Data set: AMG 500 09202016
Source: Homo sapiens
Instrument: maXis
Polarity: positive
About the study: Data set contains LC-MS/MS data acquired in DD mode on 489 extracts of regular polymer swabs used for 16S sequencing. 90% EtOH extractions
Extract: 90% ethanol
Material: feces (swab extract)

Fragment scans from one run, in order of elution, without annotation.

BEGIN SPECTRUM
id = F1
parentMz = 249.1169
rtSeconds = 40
           m/z    intensidade
       141.089            3.6
       142.057            4.6
       161.060            5.4
       170.155            4.7
       181.040            4.7
       183.074            4.3
       203.105            3.6
       207.055           13.2
       226.064            3.5
       227.109            8.8
       227.204            1.9
       232.065            5.0
       233.071            4.6
       249.118          100.0
END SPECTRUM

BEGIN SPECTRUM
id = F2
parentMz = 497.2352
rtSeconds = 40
           m/z    intensidade
       437.240           16.8
       438.239            4.4
       495.243          100.0
       497.238           70.4
END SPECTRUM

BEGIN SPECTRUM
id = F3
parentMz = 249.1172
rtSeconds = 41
           m/z    intensidade
        83.896            4.0
        84.074            8.0
       110.105           10.1
       121.100            4.2
       126.045           12.6
       131.069            4.4
       145.011            9.8
       147.119            4.4
       152.058            6.1
       155.969           10.1
       170.061           11.7
       179.074            6.3
       181.039            7.5
       183.076           12.9
       207.003           10.3
       207.062           17.6
       208.983            6.6
       225.066            4.2
       233.055            8.0
       242.028           14.5
       249.120          100.0
END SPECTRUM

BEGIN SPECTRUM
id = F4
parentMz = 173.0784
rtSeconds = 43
           m/z    intensidade
        86.097            8.5
        90.941            7.0
       102.970           10.1
       106.994            9.8
       122.023           10.3
       147.060            3.1
       149.935            8.5
       150.012           31.4
       154.928           12.6
       162.005            2.8
       173.081          100.0
END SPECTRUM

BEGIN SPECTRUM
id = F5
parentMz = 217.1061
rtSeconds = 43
           m/z    intensidade
        79.056            7.5
        83.048            8.2
       111.041            6.5
       131.976           11.9
       133.927            5.7
       144.079            6.7
       155.069            6.5
       172.945            6.5
       173.079            8.0
       197.967           12.2
       201.107            7.7
       203.022            9.5
       217.104          100.0
END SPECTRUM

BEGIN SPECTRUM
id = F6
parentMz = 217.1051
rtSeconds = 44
           m/z    intensidade
        97.065            9.7
        97.103            5.4
       114.969            6.3
       121.101           10.7
       157.085            4.4
       162.010           10.9
       166.920            9.5
       173.081            8.3
       174.083            5.8
       177.936            7.8
       194.110            8.0
       199.127            8.3
       217.103          100.0
END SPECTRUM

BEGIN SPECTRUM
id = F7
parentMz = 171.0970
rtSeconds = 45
           m/z    intensidade
        77.037            2.2
        80.050            6.3
        83.070            2.5
        94.070            3.3
       107.083            3.0
       110.060            2.8
       116.972            3.1
       119.068            3.0
       124.085            3.4
       126.093            2.9
       127.044            3.0
       132.003            2.7
       133.067            1.1
       138.087            2.3
       143.969            1.4
       143.995            3.3
       145.052            3.1
       146.058            3.7
       148.071            3.8
       153.002            1.8
       159.009            1.2
       159.064            2.0
       160.070            2.9
       163.100            4.4
       171.096          100.0
END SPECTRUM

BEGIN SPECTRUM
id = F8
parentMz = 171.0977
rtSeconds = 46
           m/z    intensidade
        80.055            6.8
       102.970           16.6
       109.062            6.6
       117.010            7.0
       130.000            6.4
       138.100            7.5
       138.987            6.6
       139.953            4.5
       147.064           10.4
       149.148            6.0
       149.876            4.1
       150.074            6.4
       160.072            7.0
       171.098          100.0
END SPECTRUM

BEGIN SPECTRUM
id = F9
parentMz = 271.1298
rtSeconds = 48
           m/z    intensidade
        95.085            3.9
       120.004            6.1
       145.015            8.9
       148.056           12.4
       148.087            6.4
       149.060            4.5
       155.081            5.3
       163.030           12.9
       170.096            4.7
       181.042            3.3
       186.946            6.4
       189.046            9.4
       207.052           11.4
       221.065            9.2
       225.069            9.1
       231.059            4.2
       247.040            7.3
       251.077            5.3
       252.079            4.2
       253.194            3.5
       254.217            5.5
       271.134          100.0
END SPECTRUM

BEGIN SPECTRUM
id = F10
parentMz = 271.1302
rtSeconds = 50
           m/z    intensidade
        93.070            2.5
       113.077            2.7
       136.098            3.2
       142.025            1.9
       160.052            4.0
       161.063           11.1
       162.915            1.9
       163.027            4.4
       167.036            1.8
       176.979            2.0
       181.042            4.1
       186.949            2.0
       189.091            2.9
       192.890            1.5
       193.041            1.7
       196.084            2.5
       208.060            2.7
       227.103            3.9
       229.222            2.5
       233.043            2.3
       233.069            1.7
       247.028            2.8
       247.231            2.5
       249.106            3.7
       251.081            9.9
       265.125            3.1
       266.039            2.5
       271.131          100.0
END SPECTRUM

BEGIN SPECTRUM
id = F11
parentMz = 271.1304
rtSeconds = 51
           m/z    intensidade
        89.058            4.9
       102.971            4.9
       111.115            6.8
       117.037            7.5
       124.982            5.0
       138.090            4.3
       145.016           11.1
       163.026            6.4
       166.092            6.4
       174.076            8.0
       175.146            5.7
       181.036            1.9
       198.138            6.8
       203.945            3.1
       205.009            4.9
       205.090            9.7
       207.059            7.8
       208.850            4.3
       210.998            4.5
       218.063            4.5
       225.061           19.3
       233.069           12.2
       247.018           10.8
       251.079           12.8
       271.131          100.0
END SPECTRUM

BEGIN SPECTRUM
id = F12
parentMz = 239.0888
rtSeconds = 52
           m/z    intensidade
        74.888           15.6
        81.066           11.7
        89.057           10.4
        95.083            5.2
       133.085            9.8
       155.976            8.6
       158.976           11.4
       192.033           15.0
       193.080            6.1
       198.100           10.7
       204.950            8.9
       207.026            9.2
       239.087          100.0
END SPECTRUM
